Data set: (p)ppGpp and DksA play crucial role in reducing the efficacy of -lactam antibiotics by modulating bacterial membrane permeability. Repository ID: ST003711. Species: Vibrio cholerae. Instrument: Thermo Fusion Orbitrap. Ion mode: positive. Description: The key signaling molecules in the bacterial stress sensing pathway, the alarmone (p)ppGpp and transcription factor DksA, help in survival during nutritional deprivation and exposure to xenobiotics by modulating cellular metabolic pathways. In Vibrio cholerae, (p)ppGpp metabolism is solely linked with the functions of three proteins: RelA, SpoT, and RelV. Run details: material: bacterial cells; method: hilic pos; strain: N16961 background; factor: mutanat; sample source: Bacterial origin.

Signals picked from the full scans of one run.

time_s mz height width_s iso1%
402 309.2466 4.9e3 28 -
404 72.0809 6.0e4 27 6
404 132.1150 5.6e4 11 -
404 169.0738 4.8e4 7 -
404 153.0999 1.8e4 9 -
404 115.0878 5.7e3 16 -
406 168.1496 1.6e4 14 -
406 347.1926 1.3e4 7 -
406 225.1962 1.1e4 32 -
406 480.6759 7.6e3 25 -
406 628.3631 6.5e3 7 79
408 196.8779 5.8e4 34 -
408 324.7585 8.1e3 27 -
408 203.0811 7.9e3 23 -
408 330.7664 7.0e3 25 -
408 427.3784 6.9e3 50 -
408 218.8599 5.7e3 21 -
408 422.6704 5.1e3 23 -
408 434.6498 4.5e3 16 -
409 419.3157 4.3e4 119 -
409 273.2425 2.2e4 64 24
409 180.9040 1.6e4 30 -
409 85.1013 1.5e4 137 -
409 288.7820 1.2e4 32 -
409 272.8079 1.0e4 27 -
409 306.7872 9.8e3 28 -
409 518.6320 6.8e3 23 -
409 292.2200 6.1e3 44 -
409 215.1254 5.8e3 51 -
409 289.2375 5.6e3 44 -
409 392.7669 5.5e3 25 -
411 117.0911 5.8e4 216 -
411 279.0934 4.5e4 285 -
411 233.1496 2.7e4 7 -
411 132.1496 1.5e4 34 -
411 275.0463 1.4e4 9 -
411 141.1638 1.2e4 62 -
411 127.1231 9.3e3 41 -
411 313.0022 7.7e3 7 -
411 293.1748 7.0e3 53 -
411 131.0816 6.6e3 19 -
411 251.2047 5.8e3 51 -
411 404.6990 5.6e3 18 -
411 306.2720 5.0e3 32 -
411 282.2793 4.6e3 35 -
413 286.7844 2.4e4 32 -
413 210.1700 1.6e4 172 -
413 297.2399 1.1e4 133 -
413 310.7640 1.0e4 23 -
413 199.1693 9.9e3 48 -
413 254.8365 9.3e3 28 -
413 382.6988 9.0e3 18 -
413 287.2217 8.9e3 89 -
413 192.0689 7.4e3 7 -
413 292.7925 7.2e3 23 -
413 199.2057 6.4e3 48 -
413 306.3003 6.0e3 44 -
413 89.0598 5.7e3 34 -
413 99.1169 5.5e3 39 -
413 189.0693 5.2e3 7 -
415 121.0860 6.4e4 137 6
415 103.0755 5.3e4 138 -
415 705.1852 4.5e4 7 27
415 191.1026 4.2e4 9 -
415 667.2292 2.7e4 7 -
415 217.1547 2.1e4 7 -
415 296.3061 2.1e4 41 -
415 157.1223 1.5e4 301 -
415 148.6567 1.2e4 30 -
415 71.0857 9.9e3 39 -
415 96.9219 9.4e3 25 -
415 308.7845 7.9e3 27 -
415 328.7691 7.8e3 25 -
415 418.6757 7.4e3 21 -
415 226.8208 6.9e3 19 -
415 274.8265 5.9e3 23 -
415 133.0860 5.8e3 35 -
415 144.1496 5.3e3 34 -
415 172.1526 4.9e3 25 -
415 394.3468 4.9e3 32 -
417 279.1591 4.1e4 114 20
417 128.0707 1.9e4 11 -
417 149.0234 1.7e4 126 -
417 371.3157 1.6e4 215 36
417 346.7404 1.3e4 25 -
417 360.7170 1.3e4 28 -
417 129.1023 1.2e4 12 -
417 362.7144 1.2e4 28 -
417 280.0967 9.5e3 117 -
417 264.2534 8.8e3 66 -
417 384.6963 8.7e3 23 -
417 139.1482 8.1e3 131 -
417 283.2245 6.7e3 51 -
417 100.1122 6.4e3 48 -
417 146.1652 6.3e3 34 -
417 118.0944 5.4e3 35 -
417 250.8653 5.3e3 9 -
417 320.7166 4.7e3 19 -
417 368.7225 4.7e3 16 -
418 89.1075 3.6e4 19 -
418 163.1329 3.4e4 101 -
418 270.8105 2.2e4 30 -
418 139.1118 2.0e4 294 -
418 344.7431 1.7e4 27 -
418 308.7665 1.5e4 25 -
418 144.9275 1.4e4 14 -
418 234.8338 1.2e4 30 -
418 259.2268 1.2e4 124 -
418 334.3034 8.7e3 46 -
418 205.0860 7.7e3 48 -
418 246.7841 6.5e3 18 -
418 260.7609 6.4e3 19 -
418 327.0082 6.1e3 27 -
418 217.1071 5.9e3 48 -
418 302.7505 5.8e3 11 -
418 544.6557 5.7e3 23 -
418 684.2031 5.7e3 53 -
418 139.9147 5.5e3 23 -
418 83.0857 5.3e3 32 -
418 244.7870 5.3e3 19 -
418 594.5617 5.2e3 16 -
418 153.1274 4.8e3 34 -
420 420.3191 1.4e4 64 -
420 445.1202 1.3e4 44 -
420 304.2483 1.2e4 57 -
420 400.6705 1.1e4 12 -
420 262.7582 1.1e4 12 -
420 364.7328 9.4e3 14 -
420 249.0635 9.3e3 7 -
420 398.6731 8.4e3 21 -
420 408.7229 7.2e3 18 -
420 316.7273 6.6e3 14 -
420 436.6471 6.4e3 25 -
420 306.2428 6.3e3 44 -
420 546.6534 6.2e3 14 -
420 536.6035 5.9e3 21 -
420 318.7247 5.7e3 14 -
420 186.8283 5.6e3 25 -
420 256.2635 5.1e3 39 -
422 324.7404 2.7e4 14 -
422 464.1431 2.3e4 50 -
422 326.7380 1.8e4 11 -
422 290.8003 1.4e4 14 -
422 242.7947 1.2e4 21 -
422 372.7461 1.1e4 7 -
422 391.2844 1.1e4 131 -
422 244.7920 1.1e4 14 -
422 572.6768 6.0e3 19 -
424 250.8078 5.7e4 11 -
424 638.7009 5.6e4 9 -
424 306.7743 4.8e4 11 -
424 388.7200 4.2e4 11 -
424 350.7642 4.0e4 9 -
424 612.6769 3.8e4 7 -
424 576.7005 3.7e4 7 -
424 450.7204 3.5e4 9 -
424 676.6569 3.5e4 7 -
424 550.6767 3.1e4 7 -
424 390.7177 2.9e4 9 -
424 308.7721 2.8e4 11 -
424 414.2154 2.7e4 14 -
424 452.7181 2.6e4 9 -
424 640.6988 2.6e4 7 -
424 650.6330 2.5e4 7 -
424 478.7423 2.5e4 7 -
424 614.6750 2.4e4 7 -
424 652.6307 2.4e4 7 -
424 552.6745 2.3e4 7 -
424 514.7002 2.3e4 7 -
424 352.7618 1.9e4 9 -
424 750.5895 1.9e4 7 -
424 416.7418 1.9e4 7 -
424 289.1412 1.9e4 11 -
424 252.8056 1.9e4 12 -
424 168.8622 1.8e4 11 -
424 294.9294 1.6e4 11 -
424 578.6984 1.6e4 7 -
424 812.5895 1.6e4 7 -
424 424.6969 1.4e4 7 -
424 538.7447 1.4e4 7 -
424 814.5881 1.3e4 7 -
424 169.0374 1.3e4 11 -
424 438.7886 1.2e4 7 -
424 116.8910 1.1e4 12 -
424 786.5656 1.0e4 12 -
424 329.1725 1.0e4 11 -
424 196.9524 8.9e3 16 -
424 312.8083 8.0e3 9 -
425 316.7857 6.3e4 9 -
425 476.7442 5.1e4 11 -
425 414.7438 4.4e4 9 -
425 271.1306 4.4e4 12 -
425 234.8399 3.4e4 9 -
425 378.7860 3.0e4 9 -
425 674.6775 2.9e4 7 -
425 636.7217 2.7e4 7 -
425 370.7539 2.6e4 9 30
425 278.8297 2.2e4 7 -
425 483.0759 2.2e4 11 27
425 536.7655 2.1e4 7 -
425 512.7210 1.9e4 7 -
425 338.8320 1.7e4 7 -
425 79.9899 1.5e4 11 -
425 676.6757 1.4e4 7 -
425 372.7522 1.4e4 7 -
425 648.6542 1.4e4 7 -
425 136.9200 1.2e4 7 -
425 343.2246 8.6e3 12 -
427 428.7958 6.4e4 7 -
427 532.8070 6.1e4 9 -
427 114.8928 6.1e4 11 -
427 474.7649 5.9e4 9 -
427 310.8473 5.7e4 7 -
427 348.7848 5.3e4 9 -
427 276.8505 5.3e4 7 -
427 266.8392 5.0e4 9 -
427 670.7189 4.9e4 7 -
427 418.8539 4.7e4 9 -
427 180.8716 4.2e4 9 -
427 140.9365 4.2e4 9 -
427 138.9195 4.1e4 9 -
427 124.9227 3.7e4 9 -
427 376.8067 3.6e4 7 -
427 446.7618 3.4e4 7 -
427 414.7625 3.3e4 7 -
427 350.7826 3.2e4 7 -
427 336.8715 3.0e4 7 -
427 114.8939 2.8e4 11 -
427 476.7629 2.6e4 7 -
427 336.8527 2.5e4 7 -
427 654.7434 2.4e4 7 -
427 268.8366 2.1e4 7 -
427 210.8727 1.7e4 7 -
427 448.7414 1.7e4 7 -
427 404.7513 1.4e4 7 -
427 650.6526 1.2e4 7 -
429 231.0994 4.5e4 12 -
429 416.8954 4.0e4 7 -
429 650.7867 1.6e4 7 -
431 72.0809 6.5e4 7 -
431 204.9276 6.3e4 5 -
431 454.8325 5.0e4 7 -
431 89.1074 3.8e4 9 -
431 453.1674 1.8e4 12 -
431 470.8639 1.8e4 7 -
431 400.8817 1.5e4 7 -
434 438.9164 6.2e4 9 -
434 542.9275 5.9e4 9 -
434 202.9435 5.9e4 9 -
434 504.8881 5.2e4 9 -
434 215.1254 4.0e4 32 -
436 492.9077 6.5e4 7 -
436 646.9126 6.5e4 11 -
436 586.8915 6.1e4 9 -
436 624.9304 5.8e4 7 -
436 602.9224 5.7e4 19 -
436 80.9480 5.6e4 25 -
436 520.9195 5.1e4 7 -
436 794.9237 4.9e4 16 -
436 432.9218 4.7e4 19 -
436 246.9330 4.6e4 14 -
436 460.9241 4.4e4 9 -
436 630.9173 4.3e4 16 -
436 492.9425 3.9e4 17 -
436 604.4328 3.8e4 9 -
436 469.4481 3.7e4 16 -
436 482.9428 3.3e4 16 -
436 104.9790 3.2e4 19 -
436 510.9383 3.2e4 9 -
436 270.9124 2.0e4 7 -
438 240.9672 6.5e4 17 -
438 748.9491 6.4e4 14 -
438 861.9216 6.3e4 7 -
438 625.9452 5.8e4 16 -
438 931.9439 5.8e4 16 -
438 727.4385 5.6e4 11 117
438 842.9356 5.6e4 16 -
438 255.1567 4.9e4 21 -
438 768.4393 4.8e4 16 -
438 649.9519 4.7e4 11 -
438 543.9416 4.5e4 14 -
438 645.4345 4.3e4 16 117
438 567.9488 4.2e4 14 -
438 801.9320 3.7e4 11 -
438 850.4422 3.7e4 12 -
438 712.9205 3.7e4 16 -
438 883.9348 3.5e4 12 -
438 914.9040 3.4e4 7 -
438 563.4320 3.3e4 7 110
438 943.9245 3.1e4 14 -
438 661.9322 2.7e4 16 -
438 876.9266 2.2e4 14 -
438 366.9498 2.1e4 9 -
438 548.9146 1.9e4 9 -
440 789.9510 6.6e4 12 -
440 298.2433 5.6e4 23 -
440 920.4648 5.3e4 12 -
440 502.9401 4.6e4 16 -
440 696.4685 4.1e4 12 -
440 655.4672 3.9e4 12 -
440 270.9776 3.7e4 19 -
440 731.9562 3.6e4 12 -
440 891.4445 3.6e4 12 98
440 532.4625 3.4e4 9 -
440 924.9388 3.4e4 16 -
440 354.0093 3.1e4 11 -
440 953.9564 3.0e4 12 -
440 932.4461 2.9e4 9 -
441 584.9435 5.9e4 14 -
441 269.0553 5.5e4 11 -
441 268.9578 5.2e4 16 -
441 269.0406 4.7e4 16 -
441 410.9570 4.5e4 16 -
441 982.9788 4.4e4 11 -
441 328.9543 4.1e4 16 -
441 268.7402 4.0e4 9 -
441 492.9601 3.9e4 14 -
441 912.9555 3.7e4 11 -
441 187.0195 2.9e4 17 -
441 328.9362 2.6e4 14 -
441 105.0027 2.4e4 19 -
441 825.9381 2.3e4 7 -
443 859.9734 6.5e4 12 -
443 807.4929 6.5e4 9 -
443 877.0136 6.4e4 9 -
443 742.9675 6.3e4 16 -
443 949.4861 6.1e4 9 183
443 830.9518 5.5e4 12 -
443 737.4707 4.4e4 12 52
443 941.9769 4.4e4 11 -
443 404.9731 4.0e4 12 -
443 961.4673 4.0e4 9 -
443 502.9713 3.9e4 16 -
443 351.0823 3.9e4 9 -
443 486.9766 3.5e4 14 -
443 819.4737 3.5e4 9 -
443 269.2565 3.4e4 16 -
443 868.9603 3.0e4 16 -
443 614.4662 2.9e4 9 -
445 725.4895 6.1e4 12 -
445 966.0250 5.7e4 7 92
445 925.5256 5.3e4 7 -
445 590.0032 5.2e4 7 -
445 187.0268 5.1e4 16 -
445 294.9637 4.9e4 19 -
445 713.5096 4.8e4 7 -
445 467.1022 4.6e4 21 45
445 848.4950 4.6e4 9 -
445 672.5079 4.6e4 9 -
445 631.5065 4.3e4 9 -
445 990.4881 4.2e4 9 -
445 352.7560 4.1e4 11 -
445 871.9542 4.1e4 12 -
445 527.9782 3.8e4 11 -
445 918.0154 3.4e4 9 -
445 598.9903 3.4e4 16 -
445 901.4761 3.4e4 9 -
445 186.9653 3.3e4 12 -
445 554.9998 3.2e4 16 -
445 568.9794 3.1e4 11 -
445 574.9633 3.1e4 12 -
445 322.9702 2.9e4 11 -
445 635.9775 2.6e4 9 -
447 186.9714 3.1e4 16 -
447 535.4771 2.7e4 7 -
447 813.9574 2.6e4 9 -
448 376.9669 6.6e4 17 -
448 882.9555 6.5e4 5 -
448 505.9545 6.4e4 7 -
448 763.9445 5.6e4 9 -
448 722.9426 4.9e4 16 -
448 804.9456 4.7e4 16 -
448 964.9582 3.9e4 16 -
450 132.9050 4.3e4 5 -
452 340.8822 5.7e4 5 -
452 226.9046 5.0e4 7 -
452 332.8949 4.3e4 7 -
452 186.9120 2.3e4 9 -
452 226.9306 2.3e4 7 -
452 262.9815 2.0e4 9 -
452 258.9358 1.8e4 9 -
454 218.9433 6.5e4 12 -
454 146.9256 3.3e4 11 -
454 180.9784 1.8e4 12 -
454 310.8477 1.6e4 9 -
454 454.8332 1.5e4 7 -
454 348.8688 1.4e4 16 -
454 244.8757 1.3e4 11 -
454 284.8633 1.2e4 9 -
454 392.8328 1.2e4 9 -
454 312.8921 1.1e4 9 -
454 476.8151 1.1e4 7 -
454 516.8335 1.0e4 9 -
454 274.2741 9.9e3 64 -
454 268.9023 9.3e3 9 -
454 518.8129 5.9e3 7 -
455 136.9402 6.6e4 46 -
455 308.8504 4.1e4 9 -
455 242.8786 3.6e4 12 -
455 131.1180 2.2e4 64 -
